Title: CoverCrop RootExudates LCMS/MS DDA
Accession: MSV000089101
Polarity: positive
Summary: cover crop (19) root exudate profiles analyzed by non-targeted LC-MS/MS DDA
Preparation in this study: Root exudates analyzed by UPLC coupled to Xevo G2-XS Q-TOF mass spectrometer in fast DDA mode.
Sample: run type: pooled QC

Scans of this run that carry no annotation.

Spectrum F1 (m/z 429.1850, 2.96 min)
412.199 336
411.177 999
388.101 299
372.185 308
348.083 280
348.045 504
343.082 224
329.083 215
322.133 206
319.691 318
304.129 271
297.076 243
289.138 215
287.047 233
284.116 560
282.072 215
264.101 336
248.139 336
230.101 206
225.151 233
221.018 308
219.123 196
215.036 280
208.131 196
206.052 318
201.134 402
199.029 224
183.105 308
166.049 318
166.032 252
159.097 224
141.145 822
139.082 392
133.086 196
107.075 206
70.066 233

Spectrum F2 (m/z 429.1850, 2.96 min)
412.216 367
398.022 470
395.111 485
372.170 382
359.035 573
348.097 543
323.064 999
319.123 397
285.091 353
278.146 353
271.050 382
268.095 573
266.105 353
252.109 441
251.130 441
235.063 588
226.921 382
217.087 353
199.052 426
198.076 558
187.130 382
186.105 470
186.079 353
184.099 382
171.096 382
166.091 382
152.104 382
151.039 367
150.084 500
145.050 353
139.078 485
128.110 397
126.134 897
114.094 382
101.068 543
100.117 867

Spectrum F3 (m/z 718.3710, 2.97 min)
714.860 188
709.855 188
709.402 549
697.324 221
686.849 147
679.098 156
674.274 147
639.222 172
634.596 172
572.275 172
571.305 287
561.824 524
561.322 999
560.813 852
559.637 180
555.117 336
518.023 180
491.171 172
490.266 278
488.778 254
469.106 196
443.714 205
420.116 164
419.168 147
414.216 164
387.121 196
379.998 205
345.063 196
328.081 205
317.102 196
311.031 164
300.126 147
294.119 147
264.131 172
254.106 156
242.868 229

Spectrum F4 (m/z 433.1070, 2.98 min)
415.113 88
414.228 99
388.165 71
373.173 141
333.106 63
327.133 76
325.744 91
305.880 63
304.173 83
302.145 61
297.013 78
288.196 68
287.031 68
279.133 66
268.206 76
262.161 76
261.037 71
260.058 86
258.108 61
256.998 73
247.955 101
229.110 76
223.067 111
215.145 81
209.080 63
192.982 78
190.066 63
184.074 142
180.962 61
169.065 61
149.071 63
139.074 66
139.049 71
127.051 131
127.037 999
111.042 88

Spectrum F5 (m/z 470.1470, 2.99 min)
453.359 562
453.299 484
452.372 702
452.272 359
424.121 390
423.173 359
396.044 374
391.048 546
387.189 437
383.080 484
381.253 390
327.065 343
318.059 374
317.138 359
315.169 406
313.226 390
297.094 343
278.099 328
244.201 765
234.043 343
227.191 374
226.184 359
220.135 718
211.141 546
184.081 780
174.147 337
166.053 437
148.073 359
145.055 374
140.045 718
131.125 765
128.113 406
112.117 421
112.091 999
112.042 437
69.072 437

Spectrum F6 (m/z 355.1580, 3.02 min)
341.989 209
337.183 400
299.070 300
297.100 367
296.181 334
296.104 258
292.714 250
274.107 517
274.017 275
273.153 275
273.107 484
266.038 342
256.170 467
253.114 242
238.081 434
236.171 209
201.110 225
196.106 217
194.152 200
192.133 233
183.024 209
175.117 209
173.105 309
167.119 209
167.103 209
166.951 217
157.188 209
155.098 233
152.071 225
138.065 209
114.093 309
112.108 999
112.090 609
86.095 309
86.059 209
70.059 359

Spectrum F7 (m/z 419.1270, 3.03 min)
402.222 403
388.447 170
359.139 659
358.153 221
357.169 287
357.154 999
345.076 148
315.173 221
312.109 380
295.971 165
288.163 453
286.187 187
283.118 153
281.053 187
280.159 165
276.189 255
275.112 556
269.072 187
268.098 159
257.120 153
245.906 193
232.092 148
229.132 403
229.090 346
221.163 187
174.066 375
173.132 341
172.134 159
172.065 148
147.042 165
136.004 159
120.079 165
116.073 216
112.112 454
108.049 290
70.070 290

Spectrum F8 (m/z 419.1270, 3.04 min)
401.230 223
386.154 264
383.096 330
375.118 339
374.106 248
359.204 982
359.131 999
357.174 674
357.148 719
343.919 405
322.132 231
315.146 281
307.049 223
275.109 322
267.137 413
261.109 380
258.168 355
253.112 306
247.119 256
247.042 215
239.043 206
226.154 206
222.103 248
216.062 240
215.044 215
211.135 231
207.089 388
199.995 231
179.004 206
174.144 289
157.019 330
156.073 289
133.063 339
130.062 355
115.039 231
112.118 264

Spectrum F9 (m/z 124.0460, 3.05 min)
106.065 380
79.055 402
77.039 999

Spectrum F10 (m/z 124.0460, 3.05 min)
107.070 48
106.066 332
79.054 407
78.044 78
77.039 999

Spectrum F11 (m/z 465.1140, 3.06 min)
423.240 999
423.132 523
421.242 392
407.200 370
407.183 474
406.253 333
400.197 381
386.082 309
385.032 297
361.068 357
353.151 321
350.174 428
322.130 880
311.163 309
306.173 392
302.162 392
295.167 975
288.039 595
280.167 285
268.155 297
251.090 285
242.136 297
238.093 321
233.088 345
211.038 357
176.115 357
174.147 321
172.096 666
162.132 488
152.038 297
146.056 607
138.049 285
126.057 285
124.043 285
118.090 785
80.061 285

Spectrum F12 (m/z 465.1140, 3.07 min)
448.262 999
448.235 233
448.216 224
447.730 603
447.195 370
431.282 396
407.233 241
406.263 345
406.208 293
405.232 250
402.216 388
393.254 258
392.143 267
385.145 388
381.127 224
370.208 491
370.181 207
366.090 388
360.195 284
335.110 207
334.199 353
321.126 353
305.172 267
295.164 207
292.214 207
291.175 215
264.156 215
239.082 336
224.126 215
203.079 215
193.082 215
181.056 250
138.053 336
129.078 207
126.134 293
85.030 233
